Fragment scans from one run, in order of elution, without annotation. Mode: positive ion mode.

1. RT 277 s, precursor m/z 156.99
# m/z (Th) | Relative
74.938 | 30
78.998 | 13
92.949 | 10
97.008 | 26
106.992 | 72
115.964 | 100
125.003 | 80
126.956 | 4
133.975 | 19

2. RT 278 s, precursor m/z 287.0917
# m/z (Th) | Relative
257.044 | 100
258.048 | 7
272.068 | 65
273.072 | 6
287.091 | 98

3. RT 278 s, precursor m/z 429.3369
# m/z (Th) | Relative
81.070 | 29
95.086 | 36
107.086 | 25
109.102 | 23
121.101 | 24
123.117 | 66
135.117 | 21
187.148 | 23
189.164 | 24
217.195 | 69
227.179 | 71
245.190 | 48
255.174 | 20
273.185 | 100

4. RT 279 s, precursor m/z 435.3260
# m/z (Th) | Relative
63.955 | 83
81.070 | 62
95.086 | 100
107.086 | 77
109.101 | 93
119.086 | 89
121.101 | 82
133.101 | 83
145.101 | 80
147.117 | 71
159.117 | 78
171.116 | 67
173.132 | 65
435.326 | 78

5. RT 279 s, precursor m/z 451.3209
# m/z (Th) | Relative
95.086 | 86
105.070 | 68
107.086 | 84
119.086 | 79
121.101 | 74
133.101 | 100
145.101 | 89
147.117 | 76
149.096 | 78
159.117 | 82
161.132 | 62
171.117 | 67
173.133 | 82
187.148 | 62

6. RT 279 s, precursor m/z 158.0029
# m/z (Th) | Relative
55.935 | 13
74.938 | 10
76.933 | 4
78.998 | 20
97.008 | 29
102.092 | 4
106.992 | 100
115.964 | 25
117.960 | 11
125.003 | 98
128.951 | 14
133.975 | 4
135.945 | 7
146.961 | 4

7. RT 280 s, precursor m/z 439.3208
# m/z (Th) | Relative
81.070 | 79
95.086 | 97
107.086 | 94
109.101 | 86
119.086 | 72
121.102 | 100
133.101 | 77
135.117 | 63
137.060 | 58
147.117 | 61
159.117 | 62
161.132 | 63
173.133 | 63
187.148 | 61

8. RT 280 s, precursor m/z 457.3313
# m/z (Th) | Relative
81.070 | 66
95.086 | 100
105.070 | 42
107.086 | 72
109.102 | 71
119.086 | 69
121.101 | 78
133.101 | 59
135.117 | 59
145.101 | 45
147.117 | 51
159.117 | 43
173.133 | 55
187.148 | 43

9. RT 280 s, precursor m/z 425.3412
# m/z (Th) | Relative
81.070 | 55
95.086 | 100
107.086 | 69
109.101 | 82
119.086 | 52
121.101 | 86
123.117 | 53
133.101 | 53
135.117 | 80
147.117 | 60
149.132 | 54
161.132 | 54
173.132 | 54
205.195 | 53

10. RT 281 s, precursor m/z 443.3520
# m/z (Th) | Relative
81.070 | 49
95.086 | 60
107.086 | 42
109.101 | 39
121.101 | 54
123.117 | 100
133.101 | 33
135.117 | 38
145.101 | 36
147.117 | 49
159.117 | 36
187.148 | 45
229.159 | 46
241.195 | 55

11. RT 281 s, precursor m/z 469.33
# m/z (Th) | Relative
69.071 | 48
95.086 | 69
105.070 | 51
107.086 | 77
109.102 | 70
119.086 | 70
121.101 | 84
133.101 | 100
145.101 | 52
147.117 | 64
159.117 | 75
173.133 | 61
175.148 | 59
187.148 | 50

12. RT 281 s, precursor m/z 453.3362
# m/z (Th) | Relative
95.086 | 98
107.086 | 83
109.102 | 100
119.086 | 79
121.102 | 94
123.117 | 54
133.101 | 87
135.117 | 70
145.101 | 78
147.117 | 68
159.117 | 92
173.133 | 59
187.148 | 61
201.164 | 58

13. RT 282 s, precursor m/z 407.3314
# m/z (Th) | Relative
81.070 | 72
95.086 | 100
107.086 | 74
109.102 | 61
121.101 | 76
123.117 | 60
133.101 | 66
135.117 | 73
145.101 | 66
147.117 | 62
159.117 | 59
187.148 | 64
201.164 | 67
407.331 | 89

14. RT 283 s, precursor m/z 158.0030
# m/z (Th) | Relative
55.935 | 11
74.938 | 11
76.934 | 4
78.998 | 20
97.008 | 32
102.092 | 4
106.992 | 99
115.964 | 26
117.960 | 12
125.003 | 100
128.951 | 14
133.975 | 4
135.945 | 7

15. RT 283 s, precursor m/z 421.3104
# m/z (Th) | Relative
81.070 | 62
85.065 | 71
95.086 | 87
107.086 | 85
109.101 | 80
119.086 | 67
121.101 | 86
133.101 | 100
137.096 | 63
145.101 | 67
149.096 | 71
159.117 | 100
161.133 | 63
173.133 | 93

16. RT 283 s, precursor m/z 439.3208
# m/z (Th) | Relative
95.086 | 68
107.086 | 64
109.101 | 74
121.101 | 79
133.101 | 71
135.080 | 62
135.117 | 47
137.096 | 100
145.101 | 47
147.117 | 46
149.096 | 50
159.117 | 50
161.132 | 52
173.133 | 50

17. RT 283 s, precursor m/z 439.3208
# m/z (Th) | Relative
85.065 | 43
95.086 | 62
107.086 | 47
109.101 | 58
121.101 | 56
133.101 | 48
135.081 | 60
135.117 | 38
137.096 | 100
147.117 | 41
149.096 | 43
159.117 | 40
161.132 | 38
173.133 | 39

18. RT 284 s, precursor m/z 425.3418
# m/z (Th) | Relative
81.070 | 69
95.086 | 100
107.086 | 70
109.102 | 93
119.086 | 66
121.101 | 93
123.117 | 52
133.101 | 77
135.117 | 84
147.117 | 69
159.117 | 65
161.133 | 58
173.132 | 63
185.133 | 54

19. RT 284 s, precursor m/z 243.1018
# m/z (Th) | Relative
84.960 | 1
95.086 | 3
108.057 | 7
109.101 | 2
116.972 | 2
123.044 | 4
145.101 | 2
173.132 | 2
186.068 | 23
201.091 | 15
210.884 | 2
227.070 | 6
233.899 | 3
243.102 | 100

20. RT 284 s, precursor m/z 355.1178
# m/z (Th) | Relative
131.049 | 17
135.044 | 100
136.047 | 4
161.060 | 10
173.060 | 4
261.091 | 6
289.086 | 5
339.990 | 12

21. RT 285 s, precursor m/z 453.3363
# m/z (Th) | Relative
81.070 | 69
95.086 | 89
107.086 | 88
109.102 | 73
119.086 | 79
121.102 | 100
133.101 | 94
135.117 | 70
145.101 | 65
147.117 | 75
159.117 | 80
161.133 | 69
173.132 | 79
175.148 | 59

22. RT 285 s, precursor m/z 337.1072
# m/z (Th) | Relative
63.998 | 11
103.055 | 4
131.049 | 100
135.044 | 50
147.044 | 6
161.060 | 83
176.047 | 9
177.055 | 10
231.081 | 8
259.075 | 8
261.091 | 38
289.086 | 40
319.097 | 16
337.107 | 14

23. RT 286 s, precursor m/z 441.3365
# m/z (Th) | Relative
81.071 | 58
85.065 | 100
95.086 | 98
107.086 | 93
109.102 | 73
119.086 | 60
121.102 | 100
133.101 | 75
135.117 | 70
145.101 | 58
147.117 | 89
161.133 | 76
175.148 | 70
187.148 | 70

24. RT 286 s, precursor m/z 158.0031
# m/z (Th) | Relative
55.935 | 11
74.938 | 10
76.934 | 3
78.998 | 18
97.008 | 30
102.092 | 3
106.992 | 93
115.965 | 25
117.960 | 10
125.003 | 100
128.951 | 12
133.975 | 4
135.946 | 6
146.962 | 3

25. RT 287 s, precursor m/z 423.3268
# m/z (Th) | Relative
81.071 | 62
95.086 | 100
107.086 | 69
109.102 | 77
119.086 | 63
121.102 | 76
133.102 | 75
135.117 | 62
145.102 | 66
147.117 | 69
159.117 | 60
161.133 | 61
173.133 | 65
187.148 | 67

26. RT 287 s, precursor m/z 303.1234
# m/z (Th) | Relative
59.050 | 24
63.922 | 7
173.096 | 19
175.076 | 6
199.075 | 4
201.091 | 5
203.071 | 4
215.107 | 6
243.101 | 7
257.118 | 7
270.089 | 12
285.113 | 13
288.099 | 10
303.123 | 100

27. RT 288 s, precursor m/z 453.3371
# m/z (Th) | Relative
63.995 | 70
95.086 | 96
107.086 | 93
109.101 | 93
119.086 | 75
121.102 | 79
133.101 | 100
147.117 | 85
159.117 | 74
161.133 | 78
173.133 | 84
185.132 | 65
187.148 | 78
201.164 | 78

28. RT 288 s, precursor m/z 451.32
# m/z (Th) | Relative
63.955 | 76
95.086 | 76
107.086 | 72
109.102 | 66
119.086 | 87
121.102 | 70
133.101 | 100
135.117 | 55
145.101 | 67
147.117 | 78
159.117 | 74
173.133 | 69
185.133 | 60
199.148 | 57

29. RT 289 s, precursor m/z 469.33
# m/z (Th) | Relative
81.071 | 70
95.086 | 99
107.086 | 76
109.102 | 100
119.086 | 83
121.102 | 100
133.102 | 98
135.117 | 71
145.101 | 61
147.117 | 87
159.117 | 74
171.117 | 58
173.133 | 73
187.148 | 56

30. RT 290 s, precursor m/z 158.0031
# m/z (Th) | Relative
55.935 | 10
74.938 | 11
76.934 | 4
78.998 | 19
97.008 | 30
102.092 | 4
106.992 | 93
115.964 | 26
117.960 | 12
125.003 | 100
128.951 | 11
133.975 | 5
135.945 | 6

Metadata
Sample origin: Euphorbiaceae
Mass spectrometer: Q-Exactive Plus
Preparation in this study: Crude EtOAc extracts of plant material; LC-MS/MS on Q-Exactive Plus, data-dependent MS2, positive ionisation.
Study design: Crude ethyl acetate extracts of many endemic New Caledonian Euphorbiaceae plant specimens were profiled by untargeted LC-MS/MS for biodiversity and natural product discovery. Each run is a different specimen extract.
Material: plant crude extract
Method: Q-Exactive Plus, ddMS2, positive mode
Extract: ethyl acetate
Setting: New Caledonia
Project: New Caledonian Euphorbiaceae part2
